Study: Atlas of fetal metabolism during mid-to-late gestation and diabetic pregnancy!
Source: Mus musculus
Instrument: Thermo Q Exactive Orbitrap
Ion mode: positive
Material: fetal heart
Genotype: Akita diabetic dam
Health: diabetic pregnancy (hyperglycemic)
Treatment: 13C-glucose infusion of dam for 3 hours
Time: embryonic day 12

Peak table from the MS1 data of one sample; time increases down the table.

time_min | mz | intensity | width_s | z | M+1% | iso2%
12.40 | 188.0913 | 8.9e3 | 183 | - | - | -
12.40 | 225.0895 | 8.8e3 | 27 | - | - | -
12.40 | 300.1937 | 8.5e3 | 23 | - | - | -
12.40 | 200.1277 | 8.4e3 | 452 | - | - | -
12.40 | 191.0220 | 7.6e3 | 23 | - | - | -
12.40 | 159.1237 | 7.4e3 | 88 | - | - | -
12.40 | 143.0700 | 7.2e3 | 91 | - | - | -
12.40 | 198.1485 | 6.5e3 | 108 | - | - | -
12.40 | 138.0547 | 6.5e3 | 24 | - | - | -
12.45 | 315.1992 | 1.7e5 | 20 | 1 | 12 | -
12.45 | 148.1095 | 1.5e5 | 27 | 1 | 6 | -
12.45 | 191.1021 | 1.3e5 | 27 | - | - | -
12.45 | 337.1810 | 1.1e5 | 23 | 1 | 17 | -
12.45 | 185.0682 | 9.4e4 | 23 | - | - | -
12.45 | 359.1629 | 8.9e4 | 23 | 1 | 15 | -
12.45 | 84.0812 | 8.8e4 | 20 | - | - | -
12.45 | 267.1120 | 5.9e4 | 37 | 1 | 17 | -
12.45 | 331.1639 | 5.8e4 | 23 | - | - | -
12.45 | 129.1020 | 5.8e4 | 23 | - | - | -
12.45 | 212.1028 | 5.1e4 | 111 | - | - | -
12.45 | 226.0855 | 4.7e4 | 37 | - | - | -
12.45 | 315.1867 | 4.5e4 | 23 | 1 | 25 | 18
12.45 | 173.1089 | 4.3e4 | 37 | - | - | -
12.45 | 212.1081 | 4.0e4 | 101 | - | - | -
12.45 | 207.0503 | 3.5e4 | 34 | - | - | -
12.45 | 340.1885 | 3.4e4 | 23 | - | - | -
12.45 | 353.1461 | 3.4e4 | 23 | - | - | -
12.45 | 317.2172 | 3.2e4 | 23 | - | - | -
12.45 | 212.1356 | 3.1e4 | 34 | - | - | -
12.45 | 477.2692 | 3.1e4 | 17 | - | - | -
12.45 | 337.1685 | 3.0e4 | 27 | - | - | -
12.45 | 212.0724 | 2.7e4 | 44 | - | - | -
12.45 | 382.1990 | 2.3e4 | 34 | - | - | -
12.45 | 475.1682 | 2.1e4 | 17 | - | - | -
12.45 | 273.0675 | 2.1e4 | 30 | - | - | -
12.45 | 225.0515 | 2.0e4 | 37 | - | - | -
12.45 | 413.1631 | 2.0e4 | 27 | - | - | -
12.45 | 527.2498 | 1.9e4 | 17 | - | - | -
12.45 | 291.0780 | 1.8e4 | 27 | - | - | -
12.45 | 347.0731 | 1.7e4 | 30 | - | - | -
12.45 | 499.2508 | 1.6e4 | 17 | - | - | -
12.45 | 461.2915 | 1.6e4 | 20 | - | - | -
12.45 | 195.0909 | 1.5e4 | 30 | - | - | -
12.45 | 335.1857 | 1.4e4 | 20 | - | - | -
12.45 | 112.0757 | 1.4e4 | 37 | - | - | -
12.45 | 380.1807 | 1.4e4 | 17 | - | - | -
12.45 | 363.0451 | 1.3e4 | 34 | - | - | -
12.45 | 129.0908 | 1.3e4 | 155 | - | - | -
12.45 | 291.0228 | 1.1e4 | 40 | - | - | -
12.45 | 172.1116 | 1.0e4 | 53 | - | - | -
12.45 | 211.8488 | 1.0e4 | 27 | - | - | -
12.45 | 198.1230 | 1.0e4 | 516 | - | - | -
12.45 | 421.3201 | 1.0e4 | 27 | - | - | -
12.45 | 166.1433 | 9.9e3 | 523 | - | - | -
12.45 | 166.0858 | 9.9e3 | 200 | - | - | -
12.45 | 129.0657 | 9.7e3 | 84 | - | - | -
12.45 | 375.1367 | 9.5e3 | 20 | - | - | -
12.45 | 521.2332 | 9.0e3 | 20 | - | - | -
12.45 | 128.1068 | 9.0e3 | 529 | - | - | -
12.45 | 204.1340 | 8.1e3 | 13 | - | - | -
12.45 | 377.1607 | 7.8e3 | 23 | - | - | -
12.45 | 150.0263 | 7.6e3 | 209 | - | - | -
12.45 | 103.0868 | 7.3e3 | 67 | - | - | -
12.45 | 153.0502 | 6.4e3 | 37 | - | - | -
12.51 | 147.1076 | 1.2e5 | 23 | - | - | -
12.51 | 147.1186 | 1.1e5 | 27 | - | - | -
12.51 | 147.0659 | 1.1e5 | 20 | 1 | 6 | -
12.51 | 147.1610 | 5.8e4 | 34 | - | - | -
12.51 | 147.1045 | 5.7e4 | 27 | - | - | -
12.51 | 147.0880 | 5.2e4 | 20 | - | - | -
12.51 | 212.0534 | 3.3e4 | 27 | - | - | -
12.51 | 207.0914 | 3.3e4 | 30 | - | - | -
12.51 | 147.1221 | 3.3e4 | 20 | - | - | -
12.51 | 147.0971 | 3.1e4 | 23 | - | - | -
12.51 | 147.0997 | 3.1e4 | 27 | - | - | -
12.51 | 210.1080 | 3.0e4 | 30 | - | - | -
12.51 | 147.1271 | 2.5e4 | 17 | - | - | -
12.51 | 212.1114 | 2.3e4 | 34 | - | - | -
12.51 | 212.1180 | 2.2e4 | 37 | - | - | -
12.51 | 212.1215 | 1.8e4 | 24 | - | - | -
12.51 | 435.1576 | 1.4e4 | 23 | - | - | -
12.51 | 447.3451 | 1.3e4 | 162 | - | - | -
12.51 | 157.0855 | 1.1e4 | 503 | - | - | -
12.51 | 127.0752 | 1.1e4 | 206 | - | - | -
12.51 | 244.0959 | 1.0e4 | 17 | - | - | -
12.51 | 447.0314 | 1.0e4 | 23 | - | - | -
12.51 | 317.0742 | 9.5e3 | 27 | - | - | -
12.51 | 396.1458 | 8.7e3 | 27 | - | - | -
12.51 | 187.0663 | 8.0e3 | 13 | - | - | -
12.51 | 226.1069 | 8.0e3 | 347 | - | - | -
12.51 | 113.0710 | 7.8e3 | 122 | - | - | -
12.51 | 385.0276 | 6.9e3 | 30 | - | - | -
12.51 | 399.1548 | 6.8e3 | 17 | - | - | -
12.51 | 505.2698 | 6.4e3 | 13 | - | - | -
12.51 | 124.0410 | 6.2e3 | 139 | - | - | -
12.51 | 118.0722 | 6.0e3 | 220 | - | - | -
12.57 | 147.0937 | 9.3e4 | 24 | 1 | 11 | -
12.57 | 147.1334 | 8.3e4 | 27 | 1 | 9 | -
12.57 | 212.1050 | 7.5e4 | 216 | - | - | -
12.57 | 212.0627 | 6.1e4 | 34 | 1 | 9 | -
